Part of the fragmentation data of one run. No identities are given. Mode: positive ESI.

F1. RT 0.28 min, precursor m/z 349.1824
```
106.0658 2
143.0149 2
147.0321 2
161.0267 2
168.0675 1
170.9950 2
173.0316 3
200.0451 1
203.0512 11
349.1817 100
```

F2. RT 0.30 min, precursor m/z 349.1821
```
105.0335 3
110.0110 2
161.0265 3
203.0503 15
273.0571 3
287.1385 2
347.0904 4
347.1661 3
349.1818 100
```

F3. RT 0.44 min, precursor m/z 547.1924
```
149.0641 4
233.0775 12
337.1032 100
338.1052 23
```

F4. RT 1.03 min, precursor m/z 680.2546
```
316.1286 2
337.1040 46
338.1053 14
338.1418 3
365.1337 100
366.1376 26
367.1406 3
381.0201 2
397.2469 2
572.9025 2
```

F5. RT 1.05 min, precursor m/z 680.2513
```
201.0416 3
337.1057 31
338.1095 4
342.9710 3
344.8930 3
365.0899 3
365.1355 100
366.1418 24
624.8090 3
632.0726 3
```

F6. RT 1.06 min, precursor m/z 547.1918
```
233.0768 37
245.0673 6
267.1545 6
337.1047 100
338.1073 28
339.1097 8
396.8347 6
421.0843 7
431.8463 6
459.9238 9
```

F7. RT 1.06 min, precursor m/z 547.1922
```
99.9941 6
135.0570 8
149.0618 7
162.0105 5
233.0776 14
234.0850 5
337.1026 100
338.1045 24
371.0800 5
469.4346 5
```

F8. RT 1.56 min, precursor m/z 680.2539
```
105.0321 5
337.1032 37
338.1113 25
365.1347 100
366.1332 20
367.0429 5
417.8514 4
490.9120 3
564.2585 3
570.9719 4
```

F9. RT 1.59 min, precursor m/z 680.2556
```
149.0584 5
234.9742 5
243.1029 8
337.1030 29
337.1705 5
338.1148 17
365.1357 100
366.1368 18
366.2230 5
367.1380 6
```

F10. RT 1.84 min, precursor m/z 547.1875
```
163.0774 7
233.0753 15
234.0820 6
337.1013 100
338.1044 12
351.0383 6
382.9682 6
389.0336 12
393.8150 7
434.0668 5
```

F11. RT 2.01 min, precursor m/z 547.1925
```
233.0793 18
334.8886 9
337.1021 100
338.1045 22
339.1075 9
343.7896 11
389.0345 10
409.0562 9
457.0076 8
475.6544 9
```

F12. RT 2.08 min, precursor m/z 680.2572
```
129.0524 4
337.1041 49
338.1057 20
339.1022 4
354.8456 3
365.1353 100
366.1402 28
367.3061 3
375.0684 5
422.8363 4
```

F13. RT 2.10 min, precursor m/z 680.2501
```
125.0387 5
337.1017 47
338.1104 5
339.1041 8
365.1341 100
365.1909 8
366.1372 30
438.9905 6
467.1741 5
545.1663 6
```

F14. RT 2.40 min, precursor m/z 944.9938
```
234.0723 20
239.1229 29
337.1030 41
424.4976 28
663.9730 31
750.7447 21
815.6451 35
842.5578 24
884.6330 23
945.0001 100
```

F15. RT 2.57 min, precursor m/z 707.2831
```
267.0479 9
337.1078 9
365.1337 100
366.1534 16
368.1461 11
458.9552 8
509.0777 11
553.0011 9
602.0226 8
605.4854 10
```

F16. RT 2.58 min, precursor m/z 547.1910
```
84.9583 7
191.0276 8
233.0773 17
243.9763 7
334.9285 6
337.1044 100
338.1023 10
338.2307 6
402.0311 8
495.7006 7
```

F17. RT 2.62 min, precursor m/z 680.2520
```
183.0949 3
337.1031 50
338.1065 16
365.1353 100
366.1381 29
434.9608 3
440.8271 3
528.3480 3
601.2480 3
678.3209 3
```

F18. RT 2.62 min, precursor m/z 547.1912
```
183.0932 6
232.1318 6
233.0721 13
280.1245 6
285.9009 6
337.1049 100
338.1078 33
413.0230 6
414.3587 6
492.8799 6
```

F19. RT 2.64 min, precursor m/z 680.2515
```
183.0989 3
337.1039 38
338.1066 9
365.1350 100
366.1389 17
367.1387 5
438.7765 3
448.3881 3
487.0945 3
627.8297 4
```

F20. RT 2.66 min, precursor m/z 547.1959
```
185.1049 6
233.0787 14
241.0798 5
248.8696 5
251.0827 6
337.1012 100
338.1077 18
389.0558 5
455.9334 7
480.8519 5
```

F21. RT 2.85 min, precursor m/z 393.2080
```
180.0382 8
202.0083 8
208.9608 8
217.0672 11
231.0994 10
233.0753 10
248.0566 9
261.1329 10
270.0941 9
393.2073 100
```

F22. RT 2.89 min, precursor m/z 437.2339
```
155.0336 7
181.0504 6
207.0287 8
225.1058 22
255.0601 7
258.0266 6
287.0822 6
328.0440 6
331.0311 7
437.2299 100
```

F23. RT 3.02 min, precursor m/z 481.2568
```
105.0676 12
164.0504 10
175.0988 10
178.0637 10
179.0450 12
197.0820 18
245.0991 10
321.0296 14
359.0930 12
481.2611 100
```

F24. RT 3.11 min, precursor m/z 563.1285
```
166.0649 4
174.0550 5
251.1236 100
252.1261 8
337.1019 26
365.1383 21
402.8539 5
464.2165 5
535.1308 4
547.3281 5
```

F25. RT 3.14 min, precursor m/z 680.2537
```
337.1030 75
338.1083 14
365.0971 6
365.1356 100
366.1364 40
367.1296 2
431.0196 2
451.1492 2
514.0965 3
566.1797 2
```

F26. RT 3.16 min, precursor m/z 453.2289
```
217.0312 4
252.1295 5
253.1391 4
352.0120 4
393.2045 8
412.2502 5
435.2182 100
436.2182 14
451.2165 9
453.2259 54
```

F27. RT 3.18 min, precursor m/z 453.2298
```
105.0349 18
127.0369 11
174.0297 9
239.0948 10
252.0838 9
290.1642 11
409.1684 10
435.2180 100
436.2226 26
453.2294 54
```

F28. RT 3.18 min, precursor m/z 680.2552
```
139.0420 2
320.9961 2
337.1034 45
338.1068 16
339.1074 4
365.1350 100
366.1367 16
367.1432 3
391.0552 2
432.9107 2
```

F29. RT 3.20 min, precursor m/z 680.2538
```
337.1033 55
338.1082 15
339.1092 3
365.1350 100
366.1374 18
367.1418 2
371.1194 2
438.0646 1
566.8745 1
650.3699 1
```

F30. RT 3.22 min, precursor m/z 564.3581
```
133.0830 15
251.1288 23
253.1039 21
276.1052 11
310.1343 10
337.1047 100
344.1552 11
365.1339 20
435.2271 12
448.0997 10
```

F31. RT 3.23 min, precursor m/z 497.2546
```
181.0470 7
181.0799 7
267.1617 6
337.0995 5
413.2424 5
437.2053 6
456.2812 6
479.2440 100
480.2543 13
497.2552 66
```

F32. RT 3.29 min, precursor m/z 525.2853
```
163.0823 2
265.1437 3
266.1564 2
283.1483 4
288.1311 3
292.9654 3
337.1034 16
439.9322 3
523.2789 4
525.2864 100
```

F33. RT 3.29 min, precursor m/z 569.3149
```
149.0595 5
181.0472 5
181.1239 7
187.0726 5
208.1022 5
249.1179 15
250.1147 5
283.0583 6
337.1078 15
569.3130 100
```

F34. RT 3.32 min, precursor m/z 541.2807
```
181.0491 6
235.0866 6
259.1000 5
283.1477 9
329.0872 8
337.1023 9
523.2713 48
524.2780 10
539.2678 8
541.2802 100
```

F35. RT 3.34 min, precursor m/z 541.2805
```
181.0494 12
233.0758 9
305.1358 10
331.0868 12
481.2608 26
497.2296 15
523.2635 27
524.2734 14
539.2650 17
541.2847 100
```

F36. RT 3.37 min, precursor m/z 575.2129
```
233.0757 10
261.1115 17
263.1235 10
265.1404 7
337.1046 60
338.1056 17
339.1927 7
365.1338 100
366.1382 12
575.2060 33
```

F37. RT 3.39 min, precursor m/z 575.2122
```
195.1104 9
261.1084 50
265.1022 10
337.1027 63
338.1141 20
365.1350 100
366.1409 23
369.1019 11
395.4774 10
575.2095 69
```

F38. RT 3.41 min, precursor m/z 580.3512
```
167.0702 14
173.0609 6
181.0553 8
265.1411 23
266.1490 7
267.1534 27
337.1026 100
338.1046 30
417.1566 6
525.2886 6
```

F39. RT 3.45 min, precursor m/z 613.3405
```
127.0345 6
181.0476 14
235.0887 7
337.1085 8
343.9937 6
365.1321 20
366.1370 14
396.0544 5
611.3264 10
613.3392 100
```

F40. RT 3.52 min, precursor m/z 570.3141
```
149.0594 7
233.0298 6
249.0787 6
249.1096 100
250.1124 13
251.1258 12
281.0524 7
309.1313 6
337.0942 15
570.3196 68
```

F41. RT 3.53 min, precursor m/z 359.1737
```
105.0333 100
106.0382 14
157.0633 14
163.0755 57
169.0556 10
181.0496 14
215.0666 12
233.0672 31
307.0828 10
313.1988 11
```

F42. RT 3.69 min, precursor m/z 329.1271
```
105.0335 100
115.0104 8
149.0598 59
149.1177 9
155.0724 9
173.0503 10
175.0263 12
197.0522 17
229.0777 11
247.0842 12
```

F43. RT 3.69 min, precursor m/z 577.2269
```
261.1064 32
265.1357 21
267.1555 74
337.1038 90
338.1046 22
339.1110 12
365.1343 66
366.1389 21
431.1639 14
577.2235 100
```

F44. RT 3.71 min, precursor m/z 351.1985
```
114.0372 35
142.0298 10
160.0422 100
161.0438 17
188.0681 8
188.0934 12
197.0095 10
258.0888 7
349.1574 19
349.1841 22
```

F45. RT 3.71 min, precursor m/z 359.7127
```
105.0326 21
133.0856 9
163.0744 100
164.0744 8
177.1112 11
181.0495 11
195.0573 7
233.0732 8
293.1386 8
337.1696 14
```

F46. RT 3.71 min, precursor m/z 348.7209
```
114.0372 36
158.9265 9
160.0425 100
181.0524 9
191.0836 18
192.9950 9
209.0333 12
217.0855 11
226.1584 9
279.0966 9
```

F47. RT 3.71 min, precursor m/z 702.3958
```
163.0750 20
253.0664 5
267.1578 9
337.0990 8
355.0642 5
365.1335 13
466.0611 5
514.0726 4
579.1323 5
702.3960 100
```

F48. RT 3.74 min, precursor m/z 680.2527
```
91.0393 2
137.0621 2
337.1033 45
338.1061 12
339.1099 3
365.1356 100
365.2061 2
366.1378 25
367.1376 4
367.2030 2
```

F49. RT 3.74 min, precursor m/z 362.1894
```
105.0331 100
105.0548 14
106.0374 11
137.0621 24
163.0747 99
164.0791 26
181.0500 26
197.0102 11
215.0228 27
259.0928 10
```

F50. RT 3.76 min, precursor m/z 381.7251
```
89.0592 78
133.0853 71
177.1109 79
240.0942 91
262.1207 100
283.1727 58
295.1038 63
312.1263 57
337.1737 66
359.1906 87
```

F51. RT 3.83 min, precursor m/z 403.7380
```
105.0345 47
177.1116 100
207.0513 50
217.0838 59
255.0542 51
272.1511 67
315.0811 75
330.1107 51
341.1072 48
383.1459 79
```

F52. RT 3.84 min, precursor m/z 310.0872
```
155.0104 31
167.0669 85
177.0015 54
179.0028 31
195.0644 36
197.0138 80
215.0221 100
217.0408 31
251.0843 32
284.0481 29
```

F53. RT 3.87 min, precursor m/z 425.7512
```
89.0566 24
133.0857 100
161.0605 18
167.0695 63
177.0539 18
177.1097 45
194.0923 18
221.1364 19
252.1295 16
403.2015 21
```

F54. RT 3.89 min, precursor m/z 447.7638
```
133.0858 100
142.9429 30
177.1157 91
179.1235 28
221.1392 40
249.1105 28
261.1050 31
268.0526 29
283.1782 29
425.2158 35
```

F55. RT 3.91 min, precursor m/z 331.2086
```
77.0406 14
105.0324 87
105.0704 8
131.0002 7
149.0592 100
150.0623 19
229.0897 8
247.1055 7
329.1913 8
331.2093 38
```

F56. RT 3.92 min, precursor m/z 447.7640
```
133.0859 100
144.0772 22
177.1109 69
179.1252 19
245.0693 28
261.1074 18
263.0814 30
283.1670 17
303.0452 18
389.1711 15
```

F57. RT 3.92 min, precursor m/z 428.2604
```
133.0853 19
211.0945 26
232.0701 100
233.0788 33
246.0728 17
247.1059 27
261.0380 20
263.0795 61
264.0829 18
279.0570 23
```

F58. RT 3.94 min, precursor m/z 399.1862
```
191.0732 12
193.0738 12
211.0873 57
229.0915 100
230.0919 15
231.0883 11
247.1015 72
248.1069 17
381.1700 12
399.1826 12
```

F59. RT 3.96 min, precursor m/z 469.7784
```
89.0597 33
133.0849 100
144.0754 25
177.1100 52
221.1358 21
225.1269 15
261.1069 30
263.0816 21
265.1650 16
281.1377 14
```

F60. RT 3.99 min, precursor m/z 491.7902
```
89.0605 28
91.0745 16
133.0840 100
144.0741 25
177.1131 100
181.0476 19
221.1371 26
239.1535 16
283.1721 16
481.2547 13
```

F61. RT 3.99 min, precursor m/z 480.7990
```
89.0610 36
131.0685 13
133.0851 100
166.0844 17
177.1129 54
210.1096 20
309.1981 18
368.1089 14
450.2331 14
479.2575 19
```

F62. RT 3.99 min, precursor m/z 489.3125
```
89.0593 21
133.0853 100
144.0778 25
173.0761 13
175.0970 19
177.1113 47
221.1367 18
281.1375 14
283.1747 14
487.1609 12
```

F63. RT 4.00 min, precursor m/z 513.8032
```
133.0852 85
177.1099 100
181.0501 33
199.1239 49
221.1395 25
261.1071 18
285.1303 22
295.1476 18
309.1951 19
394.3487 18
```

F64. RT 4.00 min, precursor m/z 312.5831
```
98.9761 9
105.0327 45
125.0597 10
127.0749 7
149.0594 100
149.1056 7
181.0511 44
191.1755 6
264.0862 6
272.0292 8
```

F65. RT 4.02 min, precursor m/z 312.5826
```
105.0327 51
105.0729 9
133.0634 19
149.0595 100
149.0942 8
179.0045 10
181.0482 74
197.0093 11
215.0216 15
259.0507 9
```

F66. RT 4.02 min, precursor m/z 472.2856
```
105.0353 9
133.0864 16
181.0494 9
233.0768 62
234.0789 8
261.1088 100
262.1123 10
263.1212 56
265.1394 16
267.0490 9
```

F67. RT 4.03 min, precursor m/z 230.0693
```
105.0333 100
106.0359 13
149.0598 59
150.0626 12
160.9899 13
179.0017 15
197.0123 21
202.0106 6
215.0217 61
216.0241 7
```

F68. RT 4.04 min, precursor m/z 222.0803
```
103.0224 8
105.0323 55
106.0363 9
149.0579 9
163.0244 13
181.0334 30
182.0329 8
199.0453 100
200.0455 22
201.0442 18
```

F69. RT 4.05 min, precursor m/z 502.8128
```
185.0783 11
215.0232 10
233.0774 31
267.0523 35
285.0636 64
295.0477 85
295.1514 18
296.0500 11
313.0583 100
459.1311 9
```

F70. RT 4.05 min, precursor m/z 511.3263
```
133.0861 37
177.1103 33
181.0483 72
233.0773 100
234.0760 15
283.0213 13
298.0281 18
299.0324 15
307.0319 29
325.0922 15
```

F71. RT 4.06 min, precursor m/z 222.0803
```
105.0333 56
106.0356 5
149.0580 21
163.0232 17
181.0335 22
182.0369 5
199.0446 100
200.0460 32
201.0417 21
207.0501 9
```

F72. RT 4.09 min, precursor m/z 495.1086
```
151.0393 20
160.9892 29
179.0015 22
181.0478 41
197.0123 36
215.0213 93
249.0413 26
267.0533 91
285.0642 100
303.0307 32
```

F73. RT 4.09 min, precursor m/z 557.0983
```
149.0608 6
249.0415 10
267.0521 22
285.0648 36
301.0568 5
347.0088 53
348.0138 6
365.0209 100
366.0207 6
367.0201 5
```

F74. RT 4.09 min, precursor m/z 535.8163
```
89.0602 34
133.0869 100
177.1128 24
233.0766 49
285.0612 32
323.1434 55
324.1482 31
325.1260 23
325.1635 38
325.1977 75
```

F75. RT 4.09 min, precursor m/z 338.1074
```
105.0330 68
106.0375 18
149.0589 15
160.9898 28
179.0014 28
197.0112 37
215.0211 100
216.0251 27
219.0139 14
285.0626 17
```

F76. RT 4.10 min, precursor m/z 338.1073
```
105.0336 66
149.0590 26
160.9899 23
179.0007 35
197.0102 52
199.0468 27
215.0218 100
216.0272 24
219.0160 18
267.0534 18
```

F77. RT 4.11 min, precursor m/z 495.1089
```
151.0384 67
181.0488 26
215.0216 100
237.0894 32
249.0408 37
267.0522 51
279.1375 45
285.0627 73
297.1459 46
303.0310 29
```

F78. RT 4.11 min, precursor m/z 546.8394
```
133.0854 3
177.1127 1
181.0489 3
221.1355 1
233.0774 11
234.0814 2
337.1034 100
338.1063 17
339.1061 3
545.2822 1
```

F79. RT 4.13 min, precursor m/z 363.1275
```
105.0328 100
152.0350 19
163.0260 22
163.0725 54
215.0236 28
223.0685 20
243.1009 21
267.0533 48
285.0632 35
353.1061 30
```

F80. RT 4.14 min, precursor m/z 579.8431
```
133.0865 100
177.1125 54
188.1019 20
221.1373 29
283.1729 26
337.1043 35
366.1369 33
367.1394 36
421.1533 24
571.3316 20
```

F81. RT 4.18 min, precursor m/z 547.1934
```
149.0594 1
181.0440 1
233.0767 10
234.0782 3
337.0432 1
337.1028 100
338.1060 25
339.1284 3
389.0763 1
410.4355 1
```

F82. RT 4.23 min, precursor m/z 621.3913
```
89.0577 15
133.0604 14
133.0869 15
149.0578 14
177.1150 17
221.1404 16
277.1043 100
305.1246 13
337.1069 31
365.1403 14
```

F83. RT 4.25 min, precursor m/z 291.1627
```
175.0811 21
176.0833 5
191.0521 6
193.0914 100
194.0930 24
195.0902 11
209.0678 10
213.0969 6
231.1071 11
273.1540 18
```

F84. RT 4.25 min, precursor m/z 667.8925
```
89.0631 34
133.0851 96
177.1107 100
188.1025 36
210.1191 24
221.1377 41
283.1750 42
309.2007 22
337.1045 23
659.3830 25
```

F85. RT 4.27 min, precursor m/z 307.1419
```
155.0364 12
156.0386 3
173.0478 23
174.0477 2
191.0579 34
193.0899 3
209.0683 100
210.0732 9
211.0676 2
227.0798 7
```

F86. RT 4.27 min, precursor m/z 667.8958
```
117.0910 36
131.0748 32
133.0852 100
177.1078 72
239.1434 33
296.0605 31
337.0993 80
365.1331 30
665.2079 41
667.8962 37
```

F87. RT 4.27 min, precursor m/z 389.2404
```
191.0582 13
193.0917 100
194.0917 12
195.0880 9
209.0694 25
215.0178 8
237.1273 7
255.1418 16
273.1536 34
274.1563 7
```

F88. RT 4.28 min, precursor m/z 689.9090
```
87.0452 25
89.0612 37
133.0865 100
177.1128 80
188.1010 82
199.1252 15
210.1194 24
221.1394 20
283.1736 16
681.3927 15
```

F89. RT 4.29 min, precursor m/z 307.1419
```
82.9810 2
105.0309 4
155.0374 10
173.0481 14
175.0820 2
191.0583 31
209.0696 100
210.0715 12
211.0719 3
227.0769 8
```

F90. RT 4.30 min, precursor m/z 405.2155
```
105.0361 10
181.0457 8
191.0602 21
197.0174 8
209.0697 100
210.0738 10
211.0756 9
227.0612 7
227.0807 12
233.0535 9
```

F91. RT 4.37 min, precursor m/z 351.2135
```
149.0394 6
149.0611 6
163.0431 7
179.0098 6
201.0918 7
215.0209 13
293.1475 7
333.2035 8
349.1970 12
351.2121 100
```

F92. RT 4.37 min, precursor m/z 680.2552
```
181.0523 3
183.1119 2
337.1028 45
338.1089 12
365.0798 2
365.1342 100
366.1374 28
367.1370 4
421.2307 2
454.0825 2
```

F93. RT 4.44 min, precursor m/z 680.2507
```
335.1853 3
337.1024 60
338.1045 7
365.1335 100
365.1873 3
366.1387 18
501.1858 3
632.2048 2
633.2190 3
634.2305 3
```

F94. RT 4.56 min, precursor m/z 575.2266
```
149.0592 4
233.0802 10
243.0951 4
261.1106 11
263.1637 4
335.1852 5
337.1077 18
338.1092 5
365.1351 100
366.1372 17
```

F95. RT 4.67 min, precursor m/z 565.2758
```
249.1033 2
249.1452 6
251.1627 12
299.0934 2
302.9058 2
335.1759 3
337.1041 100
337.1763 3
338.1068 30
563.3481 4
```

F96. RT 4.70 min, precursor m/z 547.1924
```
191.0467 3
199.0312 2
233.0777 21
251.1615 3
279.9832 2
337.1036 100
337.1928 3
338.1060 24
339.1144 5
386.0891 2
```

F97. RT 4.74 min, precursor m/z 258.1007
```
83.0483 4
105.0341 100
105.0721 4
106.0401 12
160.9922 13
163.0741 37
179.0063 5
197.0102 13
202.0180 5
215.0201 26
```

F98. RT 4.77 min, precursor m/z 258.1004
```
105.0342 100
106.0324 13
121.0642 10
135.1147 11
163.0715 58
197.0108 16
215.0214 16
216.9473 11
225.0753 13
242.9140 11
```

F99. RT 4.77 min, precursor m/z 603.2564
```
144.0580 5
261.1070 24
337.1052 4
338.1300 3
363.1807 3
365.1331 100
365.1866 7
366.1382 27
367.1380 3
408.1258 4
```

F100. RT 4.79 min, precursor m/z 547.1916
```
150.0602 4
233.0788 14
261.1042 21
307.1014 5
307.1441 4
309.1284 4
309.1603 5
309.2023 5
337.1038 100
338.1083 16
```

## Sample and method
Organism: Homo sapiens
Mass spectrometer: maXis
Study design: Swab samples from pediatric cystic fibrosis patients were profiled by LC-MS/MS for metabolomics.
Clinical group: pediatric cystic fibrosis
Method: maXis LC-MS/MS
Dataset: Pediatric CF samples
MassIVE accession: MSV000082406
